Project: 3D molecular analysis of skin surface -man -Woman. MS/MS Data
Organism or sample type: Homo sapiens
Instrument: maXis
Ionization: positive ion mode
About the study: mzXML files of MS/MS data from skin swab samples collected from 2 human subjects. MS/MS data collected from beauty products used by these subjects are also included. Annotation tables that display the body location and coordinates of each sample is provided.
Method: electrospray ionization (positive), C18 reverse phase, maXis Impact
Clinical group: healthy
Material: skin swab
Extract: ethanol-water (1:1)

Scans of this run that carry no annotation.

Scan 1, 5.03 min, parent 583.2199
581.292; 100
276.182; 71
354.213; 70
311.285; 69
225.113; 66
111.081; 64
399.183; 63
273.128; 62
525.194; 60
207.994; 58
302.943; 58
482.973; 58
175.070; 55
197.081; 55
251.141; 55
557.772; 55
580.334; 55
272.011; 53

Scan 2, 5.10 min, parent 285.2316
268.263; 100
247.249; 90
125.095; 87
249.202; 80
255.165; 79
259.962; 70
247.055; 64
269.000; 63
269.323; 60
227.010; 57
263.132; 57
190.019; 56
223.132; 54
251.106; 54
135.074; 53
185.853; 50
245.004; 50
149.132; 49

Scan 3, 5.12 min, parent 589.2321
553.303; 100
571.304; 82
401.218; 68
415.232; 50
572.306; 47
383.200; 44
402.225; 40
213.110; 39
535.285; 38
227.129; 35
554.300; 34
265.153; 33
536.283; 32
580.333; 32
249.902; 30
198.124; 29
340.707; 28
369.190; 28

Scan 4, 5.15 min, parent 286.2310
268.264; 100
276.304; 44
238.092; 43
225.146; 41
202.189; 37
98.102; 34
269.266; 33
251.197; 32
125.099; 29
228.085; 28
265.257; 24
109.100; 23
198.974; 21

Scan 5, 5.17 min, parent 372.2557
253.215; 100
311.127; 32
307.794; 26
290.915; 25
353.236; 25
332.141; 24
329.250; 22
358.134; 22
215.097; 22
283.124; 22
314.216; 22
370.221; 21
336.256; 20
123.126; 19
190.999; 19
254.212; 19
329.109; 18
279.233; 17

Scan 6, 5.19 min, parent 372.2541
253.218; 100
242.051; 38
362.655; 36
313.218; 35
340.663; 33
83.052; 32
99.043; 31
189.802; 31
305.164; 31
109.105; 30
162.140; 30
313.906; 30
97.068; 30
184.042; 30
209.126; 30
191.057; 28
254.218; 28
259.134; 28

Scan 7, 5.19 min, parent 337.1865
201.107; 100
321.175; 95
177.008; 82
124.997; 75
151.002; 75
335.228; 75
135.005; 72
335.129; 65
221.900; 61
298.038; 49

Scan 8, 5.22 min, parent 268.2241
109.103; 100
210.063; 82
235.116; 62
151.146; 60
238.262; 58
135.014; 53
159.029; 53
266.152; 53
101.117; 47
135.118; 44
233.216; 39
136.071; 36
231.969; 21
116.933; 14

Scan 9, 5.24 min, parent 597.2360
595.336; 100
525.153; 85
97.106; 73
438.195; 72
269.101; 70
277.145; 70
497.282; 67
354.022; 66
225.086; 63
125.092; 61
225.110; 61
275.125; 61
461.974; 60
541.258; 60
268.263; 58
386.183; 55
401.861; 55
426.132; 55

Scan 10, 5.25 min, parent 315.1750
313.212; 100
313.257; 55
196.977; 54
295.233; 47
77.903; 46
240.042; 46
224.940; 45
277.115; 44
279.236; 43
229.925; 42
277.231; 42
252.888; 35
258.929; 35
313.307; 33
280.228; 31
126.969; 27
165.049; 26

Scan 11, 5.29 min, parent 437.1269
435.278; 100
346.380; 73
426.227; 70
175.144; 65
251.160; 61
351.190; 61
321.814; 58
171.175; 56
265.954; 55
298.097; 53
323.190; 53
366.821; 51
369.069; 49
387.229; 49
435.043; 49
326.145; 48
339.328; 48
202.960; 47

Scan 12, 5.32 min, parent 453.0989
423.270; 100
451.284; 96
391.682; 88
340.296; 87
382.902; 76
451.216; 68
323.237; 66
386.129; 65
135.116; 62
414.266; 62
318.169; 60
370.949; 60
229.192; 57
322.157; 57
449.012; 44
130.889; 34
448.755; 34
413.120; 31

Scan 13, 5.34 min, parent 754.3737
437.192; 100
438.200; 55
392.198; 19
381.206; 16
318.300; 15
750.502; 15
138.067; 14
671.383; 14
440.096; 13
327.008; 13
436.792; 13
424.240; 12
693.161; 12
666.303; 12
663.256; 12
752.471; 12
435.915; 11
409.222; 11

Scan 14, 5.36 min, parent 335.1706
333.156; 100
275.089; 95
179.146; 93
118.063; 89
233.974; 89
162.052; 79
195.083; 77
211.062; 77
218.240; 77
183.083; 75
197.878; 74
281.072; 67
136.948; 65
303.027; 65
189.156; 63
170.060; 54
318.883; 47
237.052; 39

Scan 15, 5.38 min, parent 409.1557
275.707; 100
407.177; 100
407.305; 98
286.904; 87
355.023; 87
314.062; 84
371.271; 84
281.249; 78
216.881; 76
386.243; 76
341.263; 73
338.043; 58
407.243; 58
404.027; 49
343.126; 47
394.274; 44

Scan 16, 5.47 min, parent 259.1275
257.252; 100
181.168; 64
257.101; 64
220.084; 61
123.911; 60
236.106; 60
256.171; 60
190.779; 57
241.995; 57
124.992; 54
86.946; 53
188.041; 53
224.144; 52
187.111; 48
196.989; 47
198.242; 46
193.939; 45
185.043; 43

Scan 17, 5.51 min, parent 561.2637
274.990; 100
89.011; 97
357.298; 84
232.127; 82
195.094; 77
503.108; 75
523.326; 74
559.327; 74
215.138; 70
313.099; 70
356.182; 70
493.080; 69
180.836; 67
221.109; 67
232.245; 66
411.940; 66
423.331; 66
558.331; 66

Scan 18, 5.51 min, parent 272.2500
174.976; 100
137.138; 92
103.075; 85
233.183; 84
183.962; 73
270.118; 69
252.201; 60
163.148; 50
78.932; 10
229.907; 10

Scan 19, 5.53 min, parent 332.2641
149.063; 100
150.067; 23
283.094; 21
277.222; 20
305.853; 19
105.039; 17
288.994; 16
100.869; 16
149.994; 15
315.156; 14
266.285; 14
309.210; 14
196.774; 13
239.232; 13
151.063; 12
322.125; 12
219.099; 9
314.308; 8

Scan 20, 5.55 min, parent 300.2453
282.279; 100
265.263; 12
281.075; 11
257.235; 11
252.270; 10
109.105; 10
223.207; 10
95.091; 9
264.264; 9
285.291; 9
283.285; 8
235.242; 8
247.108; 8
284.284; 8
151.105; 7
241.002; 6
282.047; 3
282.793; 3

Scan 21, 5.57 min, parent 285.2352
101.029; 100
265.254; 93
238.190; 84
229.120; 81
247.239; 81
282.274; 75
111.086; 72
221.151; 67
265.218; 65
283.271; 65
215.205; 60
268.266; 54
283.295; 53
283.161; 51
119.095; 49
161.976; 39

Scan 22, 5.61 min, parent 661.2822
374.335; 100
255.234; 58
527.806; 42
192.109; 33
438.083; 32
215.135; 30
312.135; 30
504.278; 30
605.354; 28
393.125; 28
156.096; 27
269.089; 27
643.444; 27
658.672; 27
621.401; 26
135.118; 25
447.294; 25
364.675; 24

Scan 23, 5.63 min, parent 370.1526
278.213; 100
99.045; 84
255.239; 75
330.171; 71
251.090; 70
329.239; 70
308.955; 68
311.129; 68
268.273; 67
116.898; 65
217.086; 56
252.913; 56
312.132; 51
367.172; 48
201.045; 44
356.069; 41
354.239; 25
267.244; 24

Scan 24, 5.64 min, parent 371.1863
255.230; 100
311.165; 38
284.119; 33
171.103; 27
342.248; 26
354.213; 24
360.121; 22
161.138; 22
311.126; 22
313.244; 21
353.685; 21
264.140; 21
292.192; 20
308.993; 20
282.204; 19
124.122; 18
313.702; 18
179.037; 17

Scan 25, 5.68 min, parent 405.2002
403.286; 100
324.909; 48
384.711; 42
291.132; 41
345.210; 41
242.156; 40
245.153; 39
291.163; 39
179.093; 38
382.863; 37
344.029; 36
403.249; 36
195.030; 35
267.172; 31
324.124; 31
403.342; 30
305.105; 27
182.005; 25

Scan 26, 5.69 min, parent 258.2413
256.295; 100
225.164; 38
237.214; 35
162.115; 33
236.813; 32
101.949; 30
213.143; 30
225.009; 27
240.265; 24
123.013; 21
243.229; 21
256.266; 20
138.046; 11
87.940; 4

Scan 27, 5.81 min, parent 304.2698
91.057; 100
212.237; 100
165.969; 70
256.116; 63
212.934; 56
254.272; 54
269.105; 51
225.227; 49
251.810; 47
268.103; 47
119.064; 46
224.809; 44
261.852; 44
285.271; 44
236.158; 43
302.282; 42
193.892; 40
224.991; 40

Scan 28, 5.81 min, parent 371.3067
369.352; 100
369.298; 89
359.181; 69
369.209; 68
129.094; 64
211.204; 63
229.138; 61
340.921; 60
335.369; 59
369.176; 57
102.857; 56
279.922; 56
283.277; 56
351.245; 56
255.230; 53
178.170; 51
269.247; 51
329.271; 51

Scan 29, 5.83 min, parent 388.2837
269.247; 100
171.112; 28
270.252; 23
353.213; 23
273.832; 22
348.179; 22
156.099; 22
371.021; 21
242.261; 19
386.281; 19
332.123; 18
355.262; 18
207.071; 16
296.840; 15
313.275; 15
229.261; 15
253.071; 14
234.924; 14

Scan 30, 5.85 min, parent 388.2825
269.246; 100
171.104; 15
270.252; 15
388.282; 13
315.300; 11
325.146; 11
95.090; 10
338.675; 10
316.273; 10
235.794; 9
314.103; 9
326.979; 9
329.708; 9
312.191; 9
214.901; 9
326.220; 9
239.238; 9
132.103; 9

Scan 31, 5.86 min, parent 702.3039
584.415; 100
302.805; 83
351.141; 77
300.210; 75
693.696; 75
171.886; 73
243.142; 73
449.312; 73
700.415; 73
475.945; 70
423.216; 69
571.185; 69
228.205; 67
285.200; 67
227.201; 66
640.267; 66
375.200; 64
522.234; 64

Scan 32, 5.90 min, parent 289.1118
156.098; 100
142.969; 96
220.943; 96
273.217; 94
233.094; 89
213.093; 87
141.055; 85
170.041; 79
287.071; 77
134.956; 66
246.979; 66
287.213; 66
127.110; 64
226.168; 57
286.293; 40

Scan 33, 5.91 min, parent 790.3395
227.205; 100
725.455; 100
593.334; 96
243.834; 94
767.617; 94
645.241; 89
787.477; 89
788.508; 87
770.078; 85
788.146; 85
133.088; 83
383.131; 81
404.017; 81
423.129; 81
503.210; 81
787.947; 81
435.183; 77
787.839; 72

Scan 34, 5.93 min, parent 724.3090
721.439; 100
249.189; 97
248.138; 86
681.652; 71
279.153; 69
393.235; 69
678.196; 64
228.208; 63
718.351; 63
429.883; 60
710.352; 60
479.267; 59
459.271; 56
500.977; 56
542.287; 56
654.317; 56
709.504; 56
100.023; 55

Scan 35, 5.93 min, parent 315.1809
225.068; 100
245.069; 98
255.114; 98
274.093; 94
258.168; 90
269.173; 85
294.975; 83
277.205; 69
250.129; 67
284.874; 67
121.000; 65
299.307; 60
188.877; 58
313.233; 58
280.298; 52
241.120; 48
297.310; 35
313.180; 33

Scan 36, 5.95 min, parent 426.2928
357.144; 100
409.150; 100
423.708; 75
307.272; 72
140.078; 64
151.117; 63
369.142; 61
95.089; 58
308.290; 58
316.269; 58
349.390; 54
351.122; 53
367.015; 52
385.132; 51
236.244; 49
285.106; 49
293.146; 48
301.314; 44

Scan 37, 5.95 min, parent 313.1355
293.163; 100
91.063; 82
124.852; 79
135.118; 77
149.062; 76
249.108; 74
298.316; 73
161.098; 65
177.069; 55
311.173; 55
140.944; 53
293.210; 52
169.168; 47
249.218; 45
298.262; 45
131.067; 39
212.066; 26
120.150; 10

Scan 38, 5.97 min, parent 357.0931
355.152; 100
338.342; 59
355.181; 56
314.185; 47
296.299; 39
137.094; 34
269.246; 34
355.247; 34
275.260; 34
321.325; 34
155.146; 33
269.275; 33
339.330; 32
264.862; 32
325.229; 32
136.129; 30
334.292; 30
335.220; 30

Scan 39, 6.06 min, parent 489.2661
406.161; 100
308.738; 94
326.098; 94
432.238; 91
225.140; 83
408.128; 83
302.085; 81
336.048; 81
451.140; 81
467.168; 81
473.253; 81
301.974; 80
368.105; 80
429.907; 80
457.924; 80
487.361; 80
343.144; 78
351.141; 78

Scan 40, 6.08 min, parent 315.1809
124.941; 100
313.236; 94
247.002; 88
263.826; 88
313.205; 88
195.105; 84
162.968; 78
182.983; 76
257.073; 76
160.803; 75
125.150; 73
158.923; 73
313.176; 71
247.039; 63
255.890; 59
185.024; 53
149.060; 35
236.798; 12

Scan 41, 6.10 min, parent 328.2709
310.312; 100
311.313; 39
285.277; 38
295.293; 31
109.099; 29
187.171; 29
134.952; 28
293.293; 26
235.801; 25
268.159; 24
286.270; 24
289.156; 21
97.106; 20
96.104; 19
267.257; 18
280.295; 16
303.273; 4

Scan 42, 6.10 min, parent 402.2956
283.266; 100
400.335; 34
281.259; 22
284.272; 20
336.169; 20
400.224; 20
140.999; 19
268.163; 19
360.159; 19
227.055; 18
251.176; 18
158.969; 18
265.147; 17
300.183; 16
387.331; 16
271.094; 15
333.852; 15
183.102; 14

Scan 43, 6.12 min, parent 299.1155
226.028; 100
257.244; 96
281.055; 91
283.278; 91
210.926; 77
107.088; 75
239.248; 75
205.189; 73
259.266; 73
195.139; 71
242.296; 71
109.103; 54
104.082; 52
139.152; 50
212.925; 43
230.027; 41
172.058; 27

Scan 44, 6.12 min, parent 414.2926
296.265; 100
295.266; 76
297.262; 55
281.245; 39
281.202; 37
143.076; 35
353.131; 35
295.351; 34
375.215; 34
227.076; 33
249.982; 33
357.148; 33
370.210; 33
411.371; 33
293.211; 31
412.260; 29
412.296; 29
253.211; 28

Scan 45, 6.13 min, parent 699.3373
555.744; 100
543.242; 95
633.353; 81
402.348; 79
454.473; 78
661.397; 78
678.834; 76
620.290; 75
195.097; 73
267.055; 73
696.403; 73
421.327; 70
407.325; 67
639.126; 67
661.463; 67
671.486; 67
673.298; 67
635.002; 65

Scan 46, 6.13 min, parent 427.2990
314.986; 100
305.140; 71
322.318; 70
365.146; 66
424.187; 66
386.696; 64
131.090; 62
203.184; 59
163.153; 55
281.219; 53
367.290; 50
299.163; 49
299.046; 47
304.181; 47
201.150; 43
227.127; 43
324.315; 41
391.261; 41

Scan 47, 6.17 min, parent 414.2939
412.749; 100
296.266; 65
406.193; 55
336.220; 54
371.167; 54
177.859; 50
355.664; 50
140.985; 49
339.086; 46
107.090; 44
174.027; 42
351.149; 42
193.095; 41
209.041; 41
259.164; 41
385.090; 41
397.243; 39
199.114; 38

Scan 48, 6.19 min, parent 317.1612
315.222; 100
105.002; 26
315.107; 23
252.053; 21
143.102; 21
296.889; 21
128.839; 20
245.120; 19
308.214; 19
107.014; 19
136.845; 17
229.081; 15
299.246; 15
309.155; 15
315.326; 6

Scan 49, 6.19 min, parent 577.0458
149.040; 100
426.844; 91
199.123; 86
315.230; 82
139.037; 78
227.116; 74
444.106; 69
176.060; 66
499.175; 66
389.225; 65
557.768; 65
395.168; 63
261.170; 62
371.160; 62
506.180; 62
375.181; 60
465.420; 60
205.126; 58

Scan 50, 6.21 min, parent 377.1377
297.239; 100
374.360; 15
125.135; 12
363.301; 12
110.111; 12
228.994; 11
375.184; 11
298.250; 11
199.019; 11
359.216; 10
375.199; 10
224.025; 8
108.138; 6
297.342; 6
299.170; 5
302.034; 5
233.208; 4
214.164; 3

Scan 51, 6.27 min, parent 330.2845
292.173; 100
175.980; 75
282.308; 75
260.932; 73
270.108; 69
138.009; 66
239.239; 62
328.305; 61
119.099; 59
219.020; 59
328.201; 58
294.302; 56
253.221; 53
187.196; 52
301.197; 52
212.978; 47
289.160; 45
309.893; 45

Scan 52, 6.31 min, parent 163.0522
107.077; 100
94.038; 77
105.035; 77
146.082; 74
118.063; 69
105.055; 68
131.062; 65
161.114; 60
147.035; 52
112.957; 45
106.042; 27

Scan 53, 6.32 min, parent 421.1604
341.267; 100
342.267; 49
168.910; 11
340.157; 11
137.923; 10
330.266; 9
150.028; 9
418.730; 8
364.743; 8
365.142; 8
208.006; 8
419.260; 8
300.114; 7
321.148; 7
339.167; 7
161.131; 7
206.906; 7
254.209; 7

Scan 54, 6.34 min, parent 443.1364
441.258; 100
377.710; 89
291.143; 86
277.050; 82
296.354; 75
173.083; 68
394.669; 68
424.175; 66
441.367; 66
403.091; 65
119.084; 62
304.713; 62
365.150; 62
440.276; 62
232.133; 55
410.657; 55
439.070; 52
440.364; 52

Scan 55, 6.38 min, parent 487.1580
383.166; 100
484.308; 99
401.162; 89
406.169; 84
240.984; 71
365.138; 68
82.874; 61
453.401; 59
306.184; 53
142.941; 51
173.083; 50
442.174; 50
93.078; 49
286.270; 49
424.181; 49
407.184; 47
443.226; 47
384.153; 46

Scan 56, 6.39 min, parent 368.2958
327.200; 100
366.142; 24
91.067; 18
168.054; 16
326.095; 16
167.019; 15
105.075; 14
119.077; 14
259.241; 14
350.202; 13
97.064; 13
345.207; 12
347.222; 12
364.215; 12
286.210; 12
349.339; 12
366.303; 11
288.940; 11

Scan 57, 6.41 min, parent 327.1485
285.281; 100
179.106; 53
277.086; 50
309.245; 50
239.140; 50
286.280; 48
197.089; 47
123.120; 46
325.314; 46
211.033; 45
127.153; 43
195.047; 41
128.957; 40
268.270; 40
267.277; 38
325.107; 38
267.182; 37
325.168; 37

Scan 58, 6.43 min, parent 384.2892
283.263; 100
243.940; 44
339.959; 43
185.878; 38
235.214; 38
360.227; 37
381.233; 34
230.178; 34
149.142; 32
268.821; 31
296.906; 31
131.085; 31
213.041; 30
373.191; 30
326.303; 29
151.117; 29
284.264; 29
131.993; 28

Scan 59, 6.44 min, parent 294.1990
160.137; 100
177.170; 31
140.114; 29
161.134; 27
100.008; 26
89.867; 26
102.096; 24
159.989; 23
255.168; 23
221.119; 22
252.161; 19
110.931; 18
163.151; 17
143.932; 16
185.994; 13
162.085; 10
292.339; 8
229.810; 3

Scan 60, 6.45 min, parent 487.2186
407.335; 100
485.293; 74
366.159; 59
133.090; 50
361.085; 45
169.202; 44
188.926; 42
266.016; 41
209.119; 40
383.159; 39
201.164; 37
400.419; 36
406.177; 36
409.341; 35
442.200; 35
487.225; 34
363.137; 32
401.180; 32
